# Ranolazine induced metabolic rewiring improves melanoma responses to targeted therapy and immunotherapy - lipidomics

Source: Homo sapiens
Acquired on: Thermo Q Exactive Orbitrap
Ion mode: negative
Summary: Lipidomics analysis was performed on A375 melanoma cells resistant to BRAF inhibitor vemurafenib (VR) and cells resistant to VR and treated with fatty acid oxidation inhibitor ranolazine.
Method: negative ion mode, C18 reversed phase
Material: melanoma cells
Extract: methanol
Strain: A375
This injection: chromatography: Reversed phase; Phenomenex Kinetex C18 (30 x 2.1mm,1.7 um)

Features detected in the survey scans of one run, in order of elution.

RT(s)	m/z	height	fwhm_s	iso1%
233	417.251	5.1e4	67	-
233	471.224	4.5e4	62	-
233	537.490	3.6e4	9	-
233	256.200	3.1e4	16	-
233	197.154	3.0e4	7	-
233	153.103	1.1e5	60	-
233	745.783	7.7e4	8	68
233	209.129	7.5e4	44	-
233	167.082	7.4e4	45	-
233	164.082	5.3e4	43	-
233	222.125	4.5e4	37	-
233	441.214	4.0e4	56	-
233	213.124	3.9e4	5	-
233	153.066	3.9e4	38	-
233	175.133	3.2e4	5	-
233	165.103	3.1e4	9	-
233	223.145	1.0e5	58	-
233	181.098	7.4e4	46	-
233	149.071	6.0e4	42	-
233	225.125	5.3e4	40	-
233	141.066	4.5e4	40	-
233	211.145	4.4e4	39	-
233	241.072	3.4e4	3	-
234	137.071	1.1e5	60	-
234	150.066	8.5e4	47	-
234	157.098	8.4e4	59	-
234	150.055	5.8e4	61	-
234	171.113	5.3e4	42	-
234	231.135	4.6e4	39	-
234	315.109	4.5e4	62	-
234	867.725	4.0e4	2	-
234	156.102	3.6e4	34	-
234	192.103	3.6e4	33	-
234	145.050	3.5e4	18	-
234	141.091	3.0e4	8	-
234	893.740	1.2e5	4	69
234	920.759	9.1e4	4	-
234	919.755	7.7e4	4	-
234	759.798	6.5e4	7	57
234	969.997	4.8e4	6	82
234	168.066	4.7e4	42	-
234	515.287	4.2e4	62	-
234	401.255	3.8e4	6	-
234	225.161	3.4e4	11	-
235	325.239	4.9e4	62	-
235	158.082	4.6e4	40	-
235	411.203	3.7e4	7	-
235	178.087	3.6e4	31	-
235	205.160	3.2e4	3	-
235	261.146	5.0e4	37	-
235	377.219	4.4e4	58	-
235	355.141	4.1e4	63	-
235	286.167	1.3e5	59	-
235	331.177	1.1e5	99	-
235	139.006	1.0e5	61	-
235	303.145	6.1e4	62	-
235	197.129	5.5e4	42	-
235	214.108	5.0e4	37	-
235	164.071	4.7e4	39	-
235	127.050	4.6e4	37	-
235	946.775	4.2e4	2	-
235	451.257	3.8e4	8	-
235	367.286	3.6e4	55	-
235	267.172	3.3e4	3	-
236	387.203	1.5e5	102	-
236	243.161	1.5e5	27	-
236	357.193	1.4e5	116	-
236	217.108	1.1e5	77	-
236	213.077	1.0e5	67	-
236	299.187	1.0e5	66	-
236	301.166	1.0e5	121	-
236	275.151	1.0e5	65	-
236	241.145	9.2e4	106	-
236	343.177	9.1e4	106	-
236	283.156	9.1e4	66	-
236	187.061	8.3e4	59	-
236	401.183	8.1e4	65	-
236	242.177	7.3e4	36	-
236	359.208	7.2e4	61	-
236	343.213	7.2e4	56	-
236	271.156	7.2e4	57	-
236	297.280	6.7e4	69	-
236	195.114	6.6e4	42	-
236	186.113	6.4e4	43	-
236	305.161	6.1e4	65	-
236	299.223	6.1e4	21	-
236	477.271	6.0e4	66	-
236	355.286	5.9e4	70	-
236	487.256	5.7e4	64	-
236	266.152	5.7e4	43	-
236	211.098	5.5e4	68	-
236	345.193	5.3e4	67	-
236	361.224	5.2e4	60	-
236	293.180	5.0e4	60	-
236	143.045	5.0e4	41	-
236	369.156	4.9e4	60	-
236	289.167	4.8e4	43	-
236	200.129	4.6e4	37	-
236	339.183	4.6e4	63	-
236	383.172	4.5e4	56	-
